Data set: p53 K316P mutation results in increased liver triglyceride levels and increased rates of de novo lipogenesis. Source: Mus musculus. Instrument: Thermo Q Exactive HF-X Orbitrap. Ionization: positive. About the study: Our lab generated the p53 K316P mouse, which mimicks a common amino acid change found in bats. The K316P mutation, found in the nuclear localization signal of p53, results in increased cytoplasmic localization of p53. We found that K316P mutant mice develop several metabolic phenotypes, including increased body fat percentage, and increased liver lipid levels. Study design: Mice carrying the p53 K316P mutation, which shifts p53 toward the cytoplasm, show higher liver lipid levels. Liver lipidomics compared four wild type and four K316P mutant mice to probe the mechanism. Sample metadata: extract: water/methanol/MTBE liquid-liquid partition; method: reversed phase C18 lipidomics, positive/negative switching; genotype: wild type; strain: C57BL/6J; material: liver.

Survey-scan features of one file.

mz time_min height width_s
1027.956 17.01 8.2e5 7
1090.010 17.01 7.9e5 6
755.704 17.01 7.9e5 6
681.633 17.01 7.7e5 6
1422.187 17.01 7.2e5 6
1500.408 17.01 6.9e5 21
1869.689 17.01 5.9e5 28
520.510 17.01 5.1e5 93
370.432 17.01 4.5e5 51
980.864 17.01 4.5e5 27
1169.855 17.01 4.1e5 21
1049.927 17.03 2.1e7 8
296.295 17.03 1.7e6 152
1176.073 17.03 9.0e5 21
1262.178 17.03 8.5e5 7
792.709 17.03 7.3e5 78
1261.172 17.03 6.6e5 6
1821.214 17.03 6.6e5 57
948.720 17.03 5.6e5 53
910.790 17.03 5.3e5 54
832.636 17.03 5.0e5 63
230.248 17.03 4.8e5 41
809.743 17.03 4.8e5 38
389.397 17.03 4.8e5 38
429.319 17.03 4.4e5 30
971.884 17.03 4.3e5 14
806.724 17.03 4.1e5 55
483.368 17.03 4.0e5 51
1799.233 17.05 2.5e6 151
1700.251 17.05 1.2e6 148
537.537 17.05 8.1e5 107
1944.527 17.05 7.3e5 10
283.263 17.05 5.2e5 66
1916.529 17.05 4.6e5 6
683.602 17.05 4.6e5 47
311.295 17.05 4.2e5 46
340.358 17.05 4.1e5 51
835.605 17.05 3.9e5 7
360.363 17.05 3.8e5 51
799.754 17.08 1.5e6 8
1165.071 17.08 1.3e6 14
876.664 17.08 5.1e5 32
512.416 17.08 3.9e5 41
1094.984 17.10 4.4e6 11
1077.958 17.10 2.0e6 8
1179.081 17.10 1.4e6 11
1099.943 17.10 1.2e6 7
821.711 17.10 7.6e5 6
455.388 17.10 5.4e5 32
1432.345 17.10 4.9e5 7
1125.054 17.12 1.9e7 8
1073.022 17.12 3.2e6 8
827.785 17.12 2.7e6 8
1130.009 17.12 1.5e6 8
1145.981 17.12 6.9e5 6
773.739 17.12 4.9e5 9
1195.127 17.12 4.7e5 10
1183.135 17.12 4.5e5 7
1549.420 17.12 4.4e5 10
1212.878 17.12 4.2e5 56
1099.038 17.15 1.1e7 11
825.771 17.15 3.6e6 11
1103.993 17.15 8.7e5 10
1543.949 17.15 5.0e5 7
1151.068 17.17 6.2e6 7
801.769 17.17 1.1e6 8
854.805 17.20 1.0e6 9
1047.006 17.20 7.2e5 10
1156.025 17.20 4.5e5 7
954.846 17.20 3.9e5 31
920.686 17.20 3.9e5 21
1871.706 17.22 1.6e6 27
1201.084 17.22 8.3e5 11
1278.173 17.22 4.3e5 6
1178.087 17.24 1.1e6 11
1080.970 17.24 9.8e5 11
1020.989 17.24 8.2e5 10
1136.862 17.24 4.1e5 35
371.163 17.24 4.0e5 35
1227.099 17.29 4.9e5 6
1581.954 17.29 3.9e5 7
1113.053 17.31 1.7e6 14
1203.095 17.31 5.4e5 18
1581.455 17.31 4.6e5 7
813.770 17.31 4.1e5 7
767.695 17.31 3.8e5 24
1087.038 17.34 1.0e6 10
1459.372 17.34 5.5e5 13
1139.069 17.36 1.8e6 11
839.788 17.36 4.8e5 20
1397.298 17.39 1.2e6 8
1438.308 17.41 3.8e5 14
1433.355 17.43 2.6e6 14
1454.287 17.48 3.9e5 13
1077.959 17.50 1.3e6 11
1436.366 17.50 6.9e5 15
1094.985 17.52 4.5e6 11
1179.082 17.52 1.2e6 12
1525.420 17.52 6.0e5 10
793.682 17.52 4.5e5 11
